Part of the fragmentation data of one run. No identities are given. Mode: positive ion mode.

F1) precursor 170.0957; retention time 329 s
strong (>30%): 170.096 157.994
medium (5-30%): 159.070 86.956 151.950 111.090 153.070 83.083
weak (<5%): 84.962

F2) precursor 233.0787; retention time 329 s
strong (>30%): 233.080
medium (5-30%): 172.097 116.005 213.145 163.804 158.086 209.066 211.066 173.946 194.194 84.960 178.999 101.986 177.094 86.096
weak (<5%): 139.048 173.098 214.832 144.990 170.970 172.957 214.104 177.131 190.815 207.053 192.096 101.948 151.982 192.999 177.995

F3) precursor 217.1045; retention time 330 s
strong (>30%): 217.107
medium (5-30%): 211.225 157.011 161.103 193.035 89.063 97.994 162.104 175.084 141.055 178.999 172.100 167.070 180.981 125.988 166.007 200.120 88.949 188.059 114.092 82.087
weak (<5%): 194.917 172.962

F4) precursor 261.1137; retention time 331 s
strong (>30%): 238.037 228.022 162.005 235.105 204.054 217.997 202.988 219.050 164.079 239.017 215.929 146.972 237.970 197.974 257.174 144.993 228.133 190.957
medium (5-30%): 243.098 220.112 201.111

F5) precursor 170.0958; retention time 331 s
strong (>30%): 170.096
medium (5-30%): 123.119 164.992 140.987 155.978 92.049 128.018 97.992 130.968 153.072
weak (<5%): 136.126 136.156

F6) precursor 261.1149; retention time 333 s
strong (>30%): 123.002 162.005 136.925 238.111 181.088 242.051 154.994 240.035 203.025 216.965 145.024 221.045 223.039 173.046 243.112 144.998 88.046 186.112 196.043 238.056
medium (5-30%): 177.923

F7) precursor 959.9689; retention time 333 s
strong (>30%): 957.983 669.348 566.855 427.651 941.023 957.851 292.047 293.183 561.274 365.134 568.419 381.140 435.922 374.882 360.680 427.253 493.113 677.960 491.556 445.090 165.069 517.120 773.055 437.954 763.906 411.009 603.822 761.441 768.992 858.954 678.949 672.242 276.016 380.225 480.925 606.678

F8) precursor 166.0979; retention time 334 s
strong (>30%): 124.088 166.096 125.984 84.959 134.030 105.038 124.107 143.998 145.018 149.081 103.974 105.935 148.088 152.043 97.993 162.010 155.140 126.071
medium (5-30%): 102.971

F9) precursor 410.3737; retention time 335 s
strong (>30%): 410.376
medium (5-30%): 376.318 338.341 348.326 393.356 377.319 350.343 333.314 339.362 367.368 295.181 96.095
weak (<5%): 168.115 284.275 352.193 368.385 140.145 231.997 362.025 127.151 343.350 233.082 313.216 349.029 381.260 390.226 249.262 331.228 151.142 156.143 276.230 325.970 219.205 294.891 370.193 195.968

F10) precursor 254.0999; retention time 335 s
strong (>30%): 254.103 172.097 239.180 92.979 129.967 152.961 173.098 87.048 212.959 235.004 148.141 112.073 141.091
medium (5-30%): 166.089 219.225 213.924 184.901 135.080 209.141 140.970 211.104 185.050 232.985 251.729

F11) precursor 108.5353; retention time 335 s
strong (>30%): 96.009
medium (5-30%): 99.013

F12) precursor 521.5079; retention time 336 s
strong (>30%): 498.490 507.507 341.948 128.020 299.945 349.891 296.046 348.019 472.214 395.985 410.864 481.191 158.076 175.987 225.988 404.481 453.946 265.144 310.105 274.814 499.491 508.010 311.258 401.053 423.190 460.258 290.995 519.287 208.966 334.991 484.887 264.928 341.096 313.211 332.231 359.032

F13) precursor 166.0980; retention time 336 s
strong (>30%): 124.088 125.989 166.098 125.094 105.034 152.038 143.046 138.180 97.989 100.991 150.069 148.080 164.166 142.977 139.016 143.999 162.002 126.011 106.062
medium (5-30%): 84.959

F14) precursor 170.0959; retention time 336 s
strong (>30%): 170.096
medium (5-30%): 155.041 141.999 93.055 110.983 88.955 141.983 130.019 150.054 143.089 121.999 92.053 138.072 142.054 135.108 128.081 153.131 151.979

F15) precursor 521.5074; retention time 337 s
strong (>30%): 498.498 503.597 365.161 107.053 464.971
medium (5-30%): 443.208 299.921 344.667 344.929 365.035 225.003 378.819 455.744 297.015 247.936 503.708 345.990 437.015 501.230 438.075 150.969 233.046 262.120 384.973 472.676 507.490 346.948 254.937 486.974 313.200 397.894 332.054 451.176 289.143 388.864 419.163

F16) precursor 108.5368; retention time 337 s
strong (>30%): 97.031 90.903 98.016 96.009

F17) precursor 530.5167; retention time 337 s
strong (>30%): 511.012 213.985 522.533 311.254 417.085 245.226 493.016 519.524 437.401 314.959 368.905 418.101 507.544 233.075 527.471 365.009 433.145 328.895 337.109 130.087 332.692 350.911 251.164 341.956 319.189 481.304 283.002 402.073 442.016 523.942 474.294 454.662 189.044 313.200 349.843 97.994

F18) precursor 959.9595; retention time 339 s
strong (>30%): 959.969 507.159 647.119 482.744 937.585 719.532 764.081 442.978 941.943 633.260 707.038 957.598 493.952 401.954 832.462 393.236 659.115 368.706 957.960 442.652 814.043 891.058 197.195 454.921 956.522
medium (5-30%): 253.068 957.506 250.912 494.288 275.058 337.109 485.943 631.175 675.994 702.873 713.937

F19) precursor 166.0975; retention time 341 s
strong (>30%): 166.096
medium (5-30%): 125.984 124.089 125.078 131.089 82.029 79.066 111.081 143.996 148.088 108.004 84.964 162.013 137.102 152.060

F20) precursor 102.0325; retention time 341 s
strong (>30%): 79.017 88.023 97.031
medium (5-30%): 88.005 89.020 97.115 86.057 91.073

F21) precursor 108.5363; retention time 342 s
strong (>30%): 96.007 87.003 105.026 107.024 86.013

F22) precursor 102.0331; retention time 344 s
strong (>30%): 88.023
medium (5-30%): 79.018 91.004 97.029 100.028 84.962 77.994

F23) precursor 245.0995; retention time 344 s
strong (>30%): 245.099 240.038 222.042 204.040 172.103 181.157 171.115 204.020 211.210 155.004 187.117 226.051 187.059 139.999 110.977 214.095 114.090 186.104
medium (5-30%): 242.763 173.093 105.033 144.993 115.996 140.023

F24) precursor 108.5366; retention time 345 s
strong (>30%): 96.009 97.027 86.004 87.006
medium (5-30%): 98.965 89.967

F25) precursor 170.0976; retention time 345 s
strong (>30%): 170.096 152.063
medium (5-30%): 149.077 129.976 135.080 166.967 153.067 147.020 123.093 129.021 114.090 158.019 128.827

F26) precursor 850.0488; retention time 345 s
strong (>30%): 808.005 405.213 319.932 545.972 703.753 212.081 342.956 206.110 288.957 331.160 809.027 597.190 265.135 719.292 221.116 278.186 377.230 693.998 535.170 673.206 812.795 365.708 388.206 482.797 812.739 732.565 749.119 249.114 371.161 503.289 675.968 808.994 303.142 451.974 750.600 766.204

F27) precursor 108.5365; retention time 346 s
strong (>30%): 98.014 79.016 87.006 78.002 93.042 100.943 100.066
medium (5-30%): 97.031

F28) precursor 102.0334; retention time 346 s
strong (>30%): 88.023 79.018 97.028
medium (5-30%): 100.032 91.027 82.019

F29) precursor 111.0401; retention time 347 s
strong (>30%): 99.031 88.023 87.006 99.020 79.017 99.023 97.028 93.044

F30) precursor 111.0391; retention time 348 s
strong (>30%): 100.014 97.029 89.000 106.033 109.031 101.003 100.036 96.011 91.030
medium (5-30%): 99.019 88.024 97.097

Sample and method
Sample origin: Homo sapiens
Acquired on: maXis (Bruker Daltonics maXis series)
Preparation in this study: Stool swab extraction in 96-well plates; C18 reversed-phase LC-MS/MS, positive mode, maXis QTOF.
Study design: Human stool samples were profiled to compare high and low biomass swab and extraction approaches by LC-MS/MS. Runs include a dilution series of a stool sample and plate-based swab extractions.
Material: human stool
Study: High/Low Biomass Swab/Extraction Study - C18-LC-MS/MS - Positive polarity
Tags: HighBiomass, LowBiomass
Repository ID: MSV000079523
